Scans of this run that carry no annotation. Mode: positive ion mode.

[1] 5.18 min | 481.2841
361.186 2, 437.288 5, 438.308 2, 439.316 7, 441.312 10, 442.322 3, 478.357 2, 479.361 5, 481.287 100

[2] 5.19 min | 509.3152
140.142 7, 337.105 8, 449.356 9, 465.316 16, 467.352 8, 469.337 5, 470.376 6, 483.338 6, 507.370 20, 509.313 100

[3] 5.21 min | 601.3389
150.124 8, 328.169 100, 329.172 28, 330.182 4, 442.344 4, 505.284 8, 506.295 4, 561.422 6, 563.435 5, 598.877 7, 599.330 19

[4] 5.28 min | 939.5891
259.175 8, 260.175 6, 481.356 6, 495.309 8, 538.796 4, 546.847 6, 631.392 4, 638.700 5, 645.432 5, 659.395 12, 661.404 8, 662.413 5, 935.573 24, 936.562 11, 937.583 39, 939.594 100

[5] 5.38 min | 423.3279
222.915 11, 240.924 7, 357.138 4, 383.296 6, 407.294 6, 423.329 100

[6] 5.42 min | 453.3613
409.178 4, 413.304 3, 415.313 5, 450.390 3, 451.352 26, 453.368 100

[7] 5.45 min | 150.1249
120.078 3, 134.092 8, 135.101 67, 136.106 7, 150.126 100

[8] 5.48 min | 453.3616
322.883 33, 394.341 21, 451.350 100

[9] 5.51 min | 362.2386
158.954 11, 226.957 14, 323.162 10, 343.282 8, 358.313 8, 359.315 100, 360.321 33

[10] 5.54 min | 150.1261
120.074 2, 134.092 7, 135.100 57, 136.104 7, 150.125 100

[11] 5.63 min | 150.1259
134.092 10, 135.100 61, 136.103 4, 150.125 100

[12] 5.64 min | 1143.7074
203.109 7, 219.181 4, 259.163 4, 773.495 7, 843.546 4, 863.507 4, 865.539 4, 866.527 16, 922.584 5, 1141.693 9, 1143.708 100

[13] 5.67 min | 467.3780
427.345 5, 453.362 6, 464.406 6, 465.365 23, 467.381 100

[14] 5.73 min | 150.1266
134.092 8, 135.101 62, 136.103 4, 150.125 100

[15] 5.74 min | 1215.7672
226.956 6, 259.180 4, 313.180 3, 678.333 4, 679.429 3, 680.428 4, 897.641 3, 921.602 3, 922.580 3, 937.583 6, 979.602 3, 981.622 7, 982.601 3, 1159.711 3, 1161.658 4, 1197.743 3, 1213.757 41, 1215.777 100

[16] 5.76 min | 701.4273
164.922 4, 226.951 8, 383.133 4, 644.356 3, 645.368 5, 646.355 5, 697.243 3, 697.596 4, 698.474 15, 698.993 18, 699.474 6, 701.430 100

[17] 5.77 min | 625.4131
226.946 6, 252.156 7, 263.209 10, 264.207 8, 311.296 25, 312.163 8, 312.294 5, 313.184 100, 314.186 58, 315.183 47, 316.179 10, 340.360 18, 341.373 18, 553.402 18, 554.393 43, 555.399 42, 556.397 15

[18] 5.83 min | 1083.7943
263.201 4, 313.185 92, 314.187 13, 315.182 4, 553.393 100, 554.396 25, 555.394 8

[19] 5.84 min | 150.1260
134.092 9, 135.100 63, 136.104 10, 150.125 100

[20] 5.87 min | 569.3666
158.963 64, 226.957 56, 363.262 39, 401.195 100, 402.200 39, 507.427 34, 526.393 29, 565.436 24, 566.511 47, 567.277 30, 567.455 49

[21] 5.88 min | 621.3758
150.129 15, 151.125 5, 311.288 7, 313.181 100, 314.187 23, 322.873 4, 340.356 13, 553.392 46, 554.387 14, 555.398 7, 577.423 4, 579.447 10, 581.479 5, 619.395 7

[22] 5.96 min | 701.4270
158.965 10, 226.953 52, 334.863 6, 589.307 12, 590.319 5, 645.360 7, 646.361 7, 657.442 6, 661.455 8, 699.411 7, 701.431 100

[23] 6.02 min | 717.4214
226.950 7, 312.875 5, 330.891 6, 334.851 4, 441.219 20, 442.221 8, 497.276 100, 498.282 47, 499.281 9, 537.262 5, 717.432 11

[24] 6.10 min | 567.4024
158.961 32, 226.953 45, 263.211 6, 277.215 8, 313.182 97, 314.185 19, 315.171 6, 322.868 5, 327.196 100, 328.209 9, 390.862 7, 523.385 6, 547.361 5, 565.288 4, 565.453 20

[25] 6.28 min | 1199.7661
219.176 3, 259.171 3, 897.591 1, 898.598 1, 899.596 2, 900.601 2, 919.567 2, 920.580 1, 921.584 9, 922.589 4, 923.589 1, 1197.765 17, 1199.778 100

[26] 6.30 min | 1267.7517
897.591 4, 921.570 7, 1196.746 5, 1197.755 44, 1198.766 41, 1199.769 100, 1200.773 66, 1201.773 23, 1202.782 10

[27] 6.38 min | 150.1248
120.079 3, 134.092 8, 135.100 67, 136.105 6, 150.126 100

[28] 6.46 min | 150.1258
134.094 9, 135.101 75, 136.104 6, 150.126 100

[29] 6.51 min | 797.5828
793.997 2, 797.584 100

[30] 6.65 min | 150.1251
134.092 9, 135.101 63, 136.102 7, 150.126 100

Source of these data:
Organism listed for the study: Multiple
Instrument: micrOTOF-Q II
Preparation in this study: Ethyl acetate extracts of isolate cultures; LC-MS on micrOTOF-Q II.
Treatment: root exudate added
Strain: isolate 202
Extract: ethyl acetate
